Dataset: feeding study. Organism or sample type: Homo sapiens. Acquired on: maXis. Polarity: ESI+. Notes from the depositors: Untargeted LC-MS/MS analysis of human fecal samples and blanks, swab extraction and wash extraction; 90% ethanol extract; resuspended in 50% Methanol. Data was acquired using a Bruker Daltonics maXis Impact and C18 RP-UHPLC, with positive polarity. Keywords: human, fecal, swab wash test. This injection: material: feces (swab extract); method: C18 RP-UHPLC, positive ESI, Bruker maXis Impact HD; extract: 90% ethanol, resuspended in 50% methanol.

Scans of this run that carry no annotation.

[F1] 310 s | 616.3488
m/z;intensity
133.081;100
89.057;61
124.076;41
177.106;38
102.064;37
146.088;20
73.026;20
80.051;16
87.041;15
221.131;11
144.072;10
155.093;9
166.084;7
117.087;6
131.065;6
134.084;6
168.101;5
175.089;5
111.069;5
188.096;4
113.056;4

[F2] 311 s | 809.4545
m/z;intensity
133.081;100
89.056;53
177.106;50
124.076;32
102.064;24
166.085;22
146.088;18
144.071;16
221.130;16
188.096;14
73.026;11
210.109;11
168.101;10
87.041;9
155.093;9
175.089;9
232.122;8
80.051;7
113.055;7
117.087;6
134.085;6
254.135;6
190.113;6
265.158;5
178.109;5

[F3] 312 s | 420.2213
m/z;intensity
295.140;100
166.084;33
296.145;16
130.063;12
180.099;7
280.118;4

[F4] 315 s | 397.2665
m/z;intensity
397.267;100
357.276;19
107.084;11
123.079;10
358.277;9
149.131;8
109.102;7
175.148;7
339.263;7
111.077;6
195.136;5
247.165;5
139.075;5
135.115;5
159.116;5
145.100;5
177.127;5
221.152;4
321.258;4
209.079;4
215.179;4
121.065;4
133.098;4
147.113;4
379.294;4
125.095;4
105.068;4
137.096;4
193.121;4
81.069;4
151.071;3
99.078;3
135.079;3
161.136;3
167.104;3
251.098;3

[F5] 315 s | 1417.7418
m/z;intensity
357.275;100
358.279;27
375.285;21
767.574;6
376.289;5
865.542;5
339.264;5
768.577;4

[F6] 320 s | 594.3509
m/z;intensity
180.100;100
303.168;58
343.162;27
133.084;21
89.059;16
344.168;12
124.077;12
304.170;12
468.246;11
177.111;9
181.103;9
102.067;7
166.085;6
594.354;5
73.029;5
301.151;4
80.053;4

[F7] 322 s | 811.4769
m/z;intensity
175.058;100
157.048;27
133.084;16
127.037;16
177.110;10
89.058;10
124.079;8
176.064;8
85.027;7
97.027;6
301.153;6
337.110;5
166.086;5
115.038;5
102.065;4

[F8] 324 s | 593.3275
m/z;intensity
180.100;100
303.168;59
343.163;15
181.103;14
304.171;11
344.169;11
468.245;10
124.074;7

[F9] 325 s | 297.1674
m/z;intensity
166.085;100
131.071;96
180.100;65
154.074;48
110.059;32
125.082;31
126.089;23
271.142;19
164.069;18
124.073;17
120.080;14
285.158;12
136.074;11
179.093;11
140.077;10
132.079;10
106.064;9
138.090;9
167.089;9
181.103;8
134.095;7
211.121;6
123.079;6
272.145;5
148.073;5
121.086;5

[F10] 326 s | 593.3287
m/z;intensity
180.100;100
303.168;53
343.163;14
181.104;12
304.171;11
344.169;10
468.246;8
124.074;7

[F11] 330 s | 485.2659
m/z;intensity
162.111;100
483.276;23
237.108;18
123.040;17
197.078;14
163.115;14
179.065;13
426.189;13
165.086;12
95.085;12
267.118;12
193.080;12
169.084;11
209.076;11
123.078;10
133.087;10
466.299;10
413.303;10
189.160;10
195.100;9
465.300;9
255.118;9
113.058;8
181.084;8
253.101;8
107.085;8
269.131;8
295.148;8
137.096;8
93.068;8
165.049;8
124.083;7
223.092;7
137.056;7
147.116;7
201.162;7

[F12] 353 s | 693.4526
m/z;intensity
693.452;100
621.433;17
133.088;9
89.062;4
622.432;4
181.087;3
124.084;3
102.069;3
177.118;3
329.162;2
123.084;2
237.115;2
157.087;2
137.061;2
195.104;2
221.142;2
99.047;2
197.082;2
251.129;2
209.081;2
144.079;2
188.107;2
169.086;2
179.106;2
381.200;2
146.097;1
383.178;1
166.093;1
193.086;1
691.387;1
87.046;1
255.124;1
164.080;1
80.054;1
223.096;1
691.424;1

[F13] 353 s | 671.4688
m/z;intensity
131.073;100
133.088;48
89.062;34
102.069;25
123.043;23
255.125;22
181.088;21
166.092;20
195.104;16
237.117;16
123.083;16
669.365;15
177.115;15
197.081;15
179.070;15
223.100;14
221.116;14
132.076;13
169.088;13
87.047;13
137.058;12
323.154;12
209.082;12
265.104;12
329.162;12
113.062;12
251.130;12
309.174;12
124.085;12
165.094;11
103.076;11
309.136;11
175.097;10
111.081;10
189.111;10
311.148;9

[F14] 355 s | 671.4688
m/z;intensity
133.088;100
89.061;61
131.071;61
357.286;49
177.116;47
123.083;44
123.044;37
144.079;36
181.086;34
209.081;34
255.126;32
197.083;28
295.158;28
124.082;27
183.067;27
283.128;27
166.093;26
279.125;26
237.114;25
223.100;24
311.150;23
195.103;23
163.076;23
313.169;23
193.087;22
367.183;20
369.193;19
669.404;19
251.132;18
669.361;18
137.059;18
267.123;18
381.196;18
170.050;18
385.186;18
265.108;17

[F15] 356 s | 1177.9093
m/z;intensity
357.287;100
358.290;25
375.297;18
785.609;13
786.611;7
339.275;6
376.301;5

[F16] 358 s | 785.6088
m/z;intensity
357.287;100
358.290;28
355.271;28
373.282;13
356.275;12
337.261;9
339.275;8
374.285;7
149.063;4
338.263;4

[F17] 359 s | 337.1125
m/z;intensity
337.112;100
105.036;15
149.063;10
197.016;5
106.039;4
160.995;3
150.067;3
179.006;3
215.028;3
180.010;1
229.052;1
267.061;1
165.093;1
161.999;1
77.040;1
143.090;1
109.106;1
95.053;1
213.169;1
121.104;1
203.036;1
149.101;1
267.215;1
198.020;1
227.150;1
123.118;1
123.083;1

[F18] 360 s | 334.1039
m/z;intensity
149.063;100
105.035;43
150.067;12
215.027;6
197.017;5
160.995;4
179.007;4

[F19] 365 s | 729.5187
m/z;intensity
131.073;100
103.078;20
123.047;18
133.089;18
337.112;18
301.163;16
237.117;14
209.083;12
413.198;11
223.100;11
415.203;11
123.084;9
89.061;9
255.131;9
197.083;8
177.115;8
195.105;8
175.138;8
341.167;8
253.109;7
193.087;7
137.062;7
283.119;7
727.444;7
102.071;6
117.094;6
189.116;6
181.089;6
179.110;6
221.116;6
139.079;6
137.099;6
227.135;6
115.078;6
385.196;5
125.062;5

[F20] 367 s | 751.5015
m/z;intensity
751.502;100
679.482;7
337.115;4
680.483;4
137.061;3
195.106;3
237.119;3
123.084;3
123.045;3
209.086;2
255.130;2
221.143;2
197.083;2
437.226;2
439.234;2
369.195;2
89.064;2
223.100;2
211.100;2
181.087;2
133.090;2
367.185;2
438.231;2
295.157;2
183.071;2
193.086;1
177.092;1
439.204;1
99.047;1
323.149;1
431.195;1
381.193;1
749.413;1
165.096;1
225.113;1
251.131;1

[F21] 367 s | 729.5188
m/z;intensity
131.074;100
415.205;29
209.083;24
133.089;24
123.045;22
181.087;20
413.189;17
255.126;17
123.084;16
411.207;16
237.118;15
103.078;15
193.089;14
117.093;13
197.082;13
211.097;13
339.262;13
137.060;13
195.104;12
417.215;11
179.071;11
115.078;11
267.127;11
727.409;11
323.153;10
189.116;10
283.122;10
223.101;10
132.076;9
165.055;9
89.062;9
177.113;9
139.078;9
253.114;9
251.130;8
726.450;8

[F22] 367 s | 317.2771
m/z;intensity
149.064;100
105.036;56
95.088;20
109.104;13
81.072;12
133.104;10
150.066;9
147.120;8
123.119;8
107.088;7
83.087;7
135.120;6
119.088;6
97.104;6
123.083;6
161.136;5
91.056;5
137.100;4
155.147;4
141.130;4
93.072;4
245.234;4

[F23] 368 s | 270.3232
m/z;intensity
270.323;100
186.228;27
123.083;7
102.129;5
137.099;5
123.121;4
109.067;4
97.068;3
95.088;3
187.229;3
149.102;3
121.103;3
119.089;3
99.048;2
107.088;2
105.073;2
173.137;2
184.209;2
139.116;2
91.056;2
179.110;2
165.075;1
145.106;1
169.021;1
170.113;1
137.064;1
172.998;1
111.047;1
101.061;1
109.104;1
167.046;1
167.108;1

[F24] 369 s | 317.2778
m/z;intensity
149.063;100
105.036;44
95.088;14
109.104;10
81.072;8
107.088;8
97.103;8
150.067;7
121.104;7
123.083;7
135.120;6
123.120;6
97.067;5
147.119;4
119.088;4
137.100;4

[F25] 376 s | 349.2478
m/z;intensity
165.096;100
166.099;13
137.099;11
123.085;10
203.113;7
349.245;7
293.143;6
164.089;6
109.104;5

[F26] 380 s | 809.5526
m/z;intensity
809.552;100
123.045;4
209.086;3
737.529;3
169.091;2
99.047;2
181.091;2
197.087;2
113.064;2
89.065;2
123.084;2
151.080;2
211.101;2
133.090;2
279.128;2
349.214;2
267.129;2
807.421;2
311.156;2
121.109;2
223.103;1
221.123;1
137.062;1
806.496;1
111.084;1
265.153;1
341.168;1
255.132;1
165.095;1
329.165;1
115.079;1
124.089;1
277.191;1
325.174;1
349.174;1
409.194;1

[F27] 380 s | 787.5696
m/z;intensity
131.075;100
123.046;17
117.095;13
197.084;12
237.117;12
103.079;12
97.068;11
295.164;10
189.120;9
255.129;9
267.130;9
443.238;9
111.084;8
253.112;8
181.093;8
249.121;8
369.202;7
785.450;7
179.112;7
415.206;7
367.185;7
123.082;7
223.101;6
385.198;6
137.101;6
195.111;6
125.026;6
175.140;6
137.061;6
179.073;6
211.103;6
149.066;6
132.077;6
113.063;6
425.229;6
121.105;6

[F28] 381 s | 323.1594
m/z;intensity
137.005;100
123.087;20
109.010;18
235.139;12
323.162;12
107.090;9
109.105;9
265.115;9
155.015;8
261.119;8
169.093;8
167.088;7
121.107;7
145.107;7
139.010;7
81.074;7
121.069;7
211.081;7
321.173;6
101.063;6
97.069;6
161.101;6
109.068;6
151.081;6
147.121;6
149.102;5
125.102;5
157.111;5
119.086;5
321.224;5
137.101;5
137.061;5
137.137;5
131.089;5
153.061;5
235.102;5

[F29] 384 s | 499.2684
m/z;intensity
184.080;100
181.089;32
123.046;28
195.107;27
123.084;26
104.110;23
237.118;20
95.087;19
137.064;19
295.161;18
255.130;18
193.093;18
223.101;16
497.377;14
277.153;13
269.143;12
137.100;12
121.067;12
125.006;12
185.083;12
221.120;11
179.113;11
496.358;11
253.150;11
175.156;11
499.268;11
267.129;11
139.078;11
179.075;11
165.095;10
97.067;9
251.134;9
135.121;9
325.175;9
369.202;9
283.127;9

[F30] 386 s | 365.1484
m/z;intensity
365.147;100
123.084;14
307.162;8
123.046;8
363.261;6
81.072;6
309.151;6
363.188;6
163.075;5
145.107;5
251.133;5
153.094;5
125.065;5
191.075;5
99.044;5
363.235;4
209.087;4
305.148;4
97.067;4
147.121;4
135.083;4
153.057;4
119.088;4
161.101;4
115.079;4
107.089;4
237.120;4
165.097;4
139.114;4
181.090;4
109.106;4
221.086;3
277.149;3
169.025;3
307.120;3
305.221;3

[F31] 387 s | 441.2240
m/z;intensity
165.097;100
119.089;60
123.085;57
123.045;56
197.085;56
135.121;55
439.373;52
107.090;52
209.085;50
439.246;50
237.115;49
255.127;46
121.105;44
193.092;43
159.121;39
97.067;38
133.103;38
441.220;38
123.119;37
109.105;36
181.089;36
137.063;36
169.092;33
239.097;32
121.066;32
163.080;32
203.187;32
189.171;32
251.132;31
267.130;28
95.088;28
215.183;28
253.111;27
179.076;27
163.152;27
201.168;25

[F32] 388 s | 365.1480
m/z;intensity
365.149;100
123.084;11
105.035;8
123.047;5
95.088;4
363.188;4
109.104;4
163.078;4
363.256;4
363.225;4
237.117;3
137.096;3
93.073;3
195.101;3
121.067;3
179.153;3
107.089;3
307.159;3
261.156;2
133.109;2
179.072;2
159.120;2
193.089;2
293.146;2
177.097;2
145.105;2
165.055;2
305.147;2
137.058;2
169.094;2
99.048;2
213.169;2
113.061;2
125.103;2
209.087;2
229.165;2

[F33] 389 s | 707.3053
m/z;intensity
365.148;100
366.153;25
295.235;23
123.083;15
123.045;14
133.090;11
181.089;11
89.061;11
367.185;10
255.130;10
277.225;9
237.117;8
137.061;8
193.089;8
197.086;7
321.177;7
705.473;7
139.080;6
357.165;6
311.158;6
124.085;6
183.069;6
703.973;5
166.094;5
401.193;5
705.393;5
177.115;5
179.075;5
295.161;5
195.107;5
279.128;5
109.105;5
329.171;5
137.101;5
165.095;5
163.081;5

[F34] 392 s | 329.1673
m/z;intensity
123.085;100
255.127;55
111.046;50
97.069;49
157.104;40
123.044;40
105.073;36
197.087;36
106.090;33
181.091;31
109.070;31
139.079;29
312.339;29
107.089;28
127.080;27
179.114;26
111.085;25
153.094;23
169.089;23
121.029;21
147.118;20
159.122;20
95.053;19
183.072;19
102.097;19
113.063;18
93.071;18
121.104;17
133.105;17
145.104;17
163.118;17
329.168;17
137.060;16
157.027;16
79.056;15
117.040;15

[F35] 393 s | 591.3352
m/z;intensity
301.164;100
180.107;37
302.167;20
303.179;18
466.248;14
299.149;6
181.111;5
467.250;4

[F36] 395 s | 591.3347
m/z;intensity
301.164;100
180.107;38
302.167;20
303.178;17
466.247;15
467.250;5
299.148;4
181.110;4

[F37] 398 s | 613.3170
m/z;intensity
365.146;100
313.161;59
366.150;37
202.089;35
325.161;27
613.319;13
269.144;11
123.045;11
314.164;10
610.372;10
133.090;9
237.117;8
610.040;8
311.150;7
271.122;6
367.156;6
163.080;6
181.088;6
235.139;5
610.709;5
326.162;5
611.038;5
109.103;4
323.150;4

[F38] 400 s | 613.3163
m/z;intensity
365.145;100
313.162;60
366.149;40
325.161;36
202.089;26
610.373;22
610.038;20
269.142;17
123.045;16
610.705;15
613.325;14
314.163;11
181.088;11
133.090;10
323.145;9
611.042;7
123.083;7
326.166;7
237.115;6
137.101;6
223.100;6
253.112;6
131.072;6
271.124;6
139.079;6
367.151;5
311.149;5
251.134;5
146.062;5
89.063;5
177.115;5
267.129;5
195.104;4
165.055;4
179.072;4
102.072;4

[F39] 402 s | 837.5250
m/z;intensity
837.522;100
133.089;9
177.116;7
365.145;5
89.062;5
255.129;4
166.095;4
123.046;4
181.089;4
211.099;4
144.080;3
124.085;3
834.539;3
397.190;3
835.044;3
163.076;3
179.109;3
123.081;2
291.240;2
237.115;2
113.061;2
147.082;2
423.252;2
835.555;2
197.085;2
369.199;2
459.234;2
141.094;2
793.994;2
311.214;2
221.126;2
163.116;2
411.215;2
834.439;2
407.210;2
195.105;2

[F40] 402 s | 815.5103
m/z;intensity
815.509;100
123.045;7
133.089;7
89.061;5
291.237;4
177.119;4
137.062;4
197.083;4
209.084;3
255.129;3
211.102;3
267.129;3
471.232;3
237.117;3
253.108;2
123.082;2
365.148;2
471.355;2
195.105;2
251.133;2
323.151;2
117.094;2
341.164;2
113.063;2
97.067;2
144.082;2
812.997;2
497.245;2
165.095;2
181.090;2
253.148;2
297.144;2
813.431;2
407.206;2
441.218;2
99.047;2
